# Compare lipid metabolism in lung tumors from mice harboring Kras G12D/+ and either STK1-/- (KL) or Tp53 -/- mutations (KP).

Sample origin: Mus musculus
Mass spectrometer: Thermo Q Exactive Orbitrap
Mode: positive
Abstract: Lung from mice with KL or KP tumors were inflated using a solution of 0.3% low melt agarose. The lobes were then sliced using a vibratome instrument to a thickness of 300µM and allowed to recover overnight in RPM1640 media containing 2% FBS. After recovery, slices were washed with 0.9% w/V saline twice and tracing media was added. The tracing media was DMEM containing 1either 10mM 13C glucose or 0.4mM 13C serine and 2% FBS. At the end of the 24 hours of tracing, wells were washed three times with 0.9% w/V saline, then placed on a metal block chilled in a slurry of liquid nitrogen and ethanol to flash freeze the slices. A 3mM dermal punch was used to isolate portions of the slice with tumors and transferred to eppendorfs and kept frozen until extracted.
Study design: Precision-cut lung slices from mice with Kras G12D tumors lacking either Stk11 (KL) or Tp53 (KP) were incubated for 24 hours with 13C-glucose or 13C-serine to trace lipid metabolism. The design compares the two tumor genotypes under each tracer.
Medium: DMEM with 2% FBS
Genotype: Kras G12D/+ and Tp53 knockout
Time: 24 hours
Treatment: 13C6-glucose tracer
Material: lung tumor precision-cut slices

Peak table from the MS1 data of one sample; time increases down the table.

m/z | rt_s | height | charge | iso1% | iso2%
974.816 | 1038 | 3.8e6 | - | - | -
910.785 | 1038 | 1.9e6 | 1 | 74 | -
914.798 | 1038 | 1.9e6 | - | - | -
898.748 | 1038 | 1.3e6 | - | - | -
976.823 | 1039 | 1.3e6 | - | - | -
979.831 | 1039 | 1.1e6 | 1 | 45 | 20
916.708 | 1039 | 8.8e5 | - | - | -
986.792 | 1039 | 7.0e5 | - | - | -
956.855 | 1039 | 9.1e5 | - | - | -
954.848 | 1040 | 2.2e6 | - | - | -
891.684 | 1040 | 8.0e5 | 1 | 87 | -
949.724 | 1040 | 6.3e6 | 1 | 76 | -
899.709 | 1040 | 4.8e6 | - | - | -
965.698 | 1040 | 1.9e6 | 1 | 65 | 28
854.760 | 1040 | 1.3e6 | 1 | 61 | -
915.803 | 1040 | 8.6e5 | - | - | -
834.746 | 1040 | 8.1e5 | 1 | 30 | -
1002.827 | 1040 | 7.3e5 | - | - | -
790.673 | 1040 | 6.5e5 | - | - | -
917.711 | 1040 | 6.5e5 | - | - | -
832.738 | 1041 | 3.9e6 | - | - | -
897.763 | 1041 | 3.0e6 | - | - | -
977.826 | 1042 | 3.5e6 | 1 | 52 | -
806.759 | 1042 | 2.1e6 | 1 | 62 | -
951.731 | 1042 | 1.6e6 | - | - | -
915.683 | 1042 | 1.3e6 | 1 | 67 | 27
974.780 | 1042 | 8.8e5 | 1 | 68 | -
936.777 | 1042 | 7.0e5 | - | - | -
789.670 | 1043 | 1.1e6 | - | - | -
1000.828 | 1043 | 7.0e5 | - | - | -
825.737 | 1043 | 6.6e5 | - | - | -
900.713 | 1044 | 2.7e6 | - | - | -
786.660 | 1044 | 7.1e5 | 1 | 72 | -
998.817 | 1044 | 1.8e6 | 1 | 77 | -
722.665 | 1045 | 8.8e5 | 1 | 63 | -
929.757 | 1045 | 2.0e6 | - | - | -
901.717 | 1045 | 9.1e5 | - | - | -
800.681 | 1046 | 2.5e6 | 1 | 33 | -
933.770 | 1046 | 1.3e6 | - | - | -
521.456 | 1046 | 8.9e5 | - | - | -
815.699 | 1046 | 1.3e6 | 1 | 58 | -
724.527 | 1046 | 1.1e6 | 1 | 32 | -
813.685 | 1046 | 1.0e6 | - | - | -
898.769 | 1046 | 9.2e5 | - | - | -
650.644 | 1046 | 6.7e5 | - | - | -
703.574 | 1046 | 6.4e5 | - | - | -
648.629 | 1046 | 6.3e5 | - | - | -
799.678 | 1047 | 4.6e6 | - | - | -
815.652 | 1047 | 9.7e5 | 1 | 54 | -
518.368 | 1047 | 7.0e5 | - | - | -
856.739 | 1048 | 1.7e6 | 1 | 60 | -
975.820 | 1048 | 2.5e6 | - | - | -
935.863 | 1048 | 1.6e6 | - | - | -
1001.826 | 1048 | 1.3e6 | - | - | -
824.733 | 1048 | 1.1e6 | - | - | -
839.686 | 1049 | 1.9e6 | 1 | 63 | 31
957.770 | 1049 | 1.1e6 | 1 | 42 | -
936.867 | 1050 | 7.7e5 | 1 | 60 | -
813.669 | 1051 | 1.1e6 | - | - | -
936.831 | 1051 | 7.3e5 | - | - | -
765.670 | 1052 | 2.6e6 | 1 | 48 | 19
932.767 | 1052 | 2.2e6 | - | - | -
969.731 | 1052 | 6.5e5 | - | - | -
603.535 | 1052 | 7.0e5 | - | - | -
886.812 | 1053 | 4.9e6 | 1 | 16 | -
930.847 | 1053 | 4.7e6 | - | - | -
1425.391 | 1053 | 3.9e6 | 1 | 105 | 79
933.858 | 1053 | 3.7e6 | 1 | 63 | -
1424.391 | 1053 | 2.6e6 | - | - | -
935.825 | 1053 | 2.2e6 | - | - | -
956.768 | 1053 | 1.7e6 | - | - | -
1007.873 | 1053 | 1.0e6 | 1 | 76 | -
1429.388 | 1053 | 1.4e6 | 1 | 50 | -
868.783 | 1053 | 1.2e6 | - | - | -
912.838 | 1054 | 7.9e5 | - | - | -
931.851 | 1055 | 3.2e6 | 1 | 47 | -
862.786 | 1055 | 3.0e6 | 1 | 62 | -
889.761 | 1055 | 2.6e6 | 1 | 59 | -
865.796 | 1055 | 2.1e6 | 1 | 57 | -
953.756 | 1055 | 2.1e6 | 1 | 73 | 26
867.780 | 1055 | 1.9e6 | - | - | -
762.660 | 1055 | 7.4e5 | - | - | -
563.539 | 1055 | 6.7e5 | 1 | 42 | -
934.822 | 1056 | 2.9e6 | - | - | -
1004.865 | 1056 | 9.3e5 | 1 | 82 | 41
890.817 | 1056 | 7.8e5 | - | - | -
862.821 | 1056 | 1.3e6 | - | - | -
929.836 | 1057 | 1.1e6 | - | - | -
670.640 | 1058 | 8.0e5 | - | - | -
856.775 | 1058 | 2.4e6 | 1 | 63 | -
782.723 | 1059 | 1.1e6 | - | - | -
875.710 | 1059 | 2.9e6 | - | - | -
971.782 | 1059 | 9.8e5 | 1 | 46 | -
906.820 | 1060 | 7.1e5 | - | - | -
930.790 | 1060 | 4.3e6 | 1 | 72 | 26
926.728 | 1060 | 3.0e6 | 1 | 33 | 10
673.589 | 1060 | 2.8e6 | - | - | -
876.714 | 1061 | 1.9e6 | - | - | -
941.699 | 1061 | 1.4e6 | 1 | 73 | -
908.766 | 1061 | 1.3e6 | - | - | -
863.824 | 1061 | 7.7e5 | - | - | -
668.634 | 1061 | 6.3e6 | 1 | 48 | -
921.733 | 1061 | 1.2e6 | - | - | -
858.755 | 1061 | 7.7e5 | 1 | 68 | 27
954.825 | 1061 | 6.8e5 | - | - | -
905.756 | 1062 | 4.8e6 | - | - | -
925.725 | 1062 | 4.4e6 | - | - | -
674.592 | 1062 | 1.5e6 | - | - | -
825.694 | 1062 | 9.8e5 | 1 | 59 | 14
962.792 | 1062 | 7.9e5 | - | - | -
974.728 | 1062 | 7.0e5 | 1 | 45 | -
706.707 | 1062 | 6.6e5 | - | - | -
922.735 | 1063 | 8.1e5 | 1 | 36 | -
973.724 | 1064 | 1.1e6 | - | - | -
849.694 | 1065 | 1.1e6 | 1 | 71 | -
942.823 | 1065 | 7.3e5 | 1 | 74 | -
732.555 | 1073 | 4.6e6 | 1 | 42 | -
706.539 | 1073 | 3.6e6 | 1 | 37 | 9
758.570 | 1073 | 3.1e6 | 1 | 45 | -
813.685 | 1073 | 2.8e6 | 1 | 48 | -
760.586 | 1073 | 2.6e6 | 1 | 19 | 17
703.576 | 1073 | 2.5e6 | 1 | 41 | 5
737.580 | 1073 | 2.2e6 | 1 | 38 | 9
815.701 | 1073 | 2.0e6 | 1 | 52 | 12
782.570 | 1073 | 1.9e6 | 1 | 45 | -
718.575 | 1073 | 1.3e6 | 1 | 43 | -
761.582 | 1073 | 1.2e6 | 1 | 30 | -
786.602 | 1073 | 1.1e6 | 1 | 45 | -
811.670 | 1073 | 1.0e6 | 1 | 54 | -
756.553 | 1073 | 9.2e5 | 1 | 42 | -
763.595 | 1073 | 8.5e5 | 1 | 40 | -
785.579 | 1073 | 8.2e5 | 1 | 35 | -
810.601 | 1073 | 7.6e5 | 1 | 49 | -
806.570 | 1073 | 6.4e5 | 1 | 46 | 29
788.545 | 1080 | 3.4e6 | - | - | -
762.529 | 1080 | 1.4e6 | - | - | -
840.575 | 1080 | 9.6e5 | - | - | -
836.544 | 1081 | 3.3e6 | 1 | 52 | -
835.529 | 1081 | 7.8e5 | - | - | -
810.527 | 1081 | 8.9e5 | 1 | 47 | -
814.556 | 1082 | 1.3e6 | - | - | -
789.548 | 1083 | 1.6e6 | - | - | -
834.526 | 1083 | 1.5e6 | - | - | -
784.513 | 1083 | 8.9e5 | - | - | -
760.513 | 1083 | 7.3e5 | - | - | -
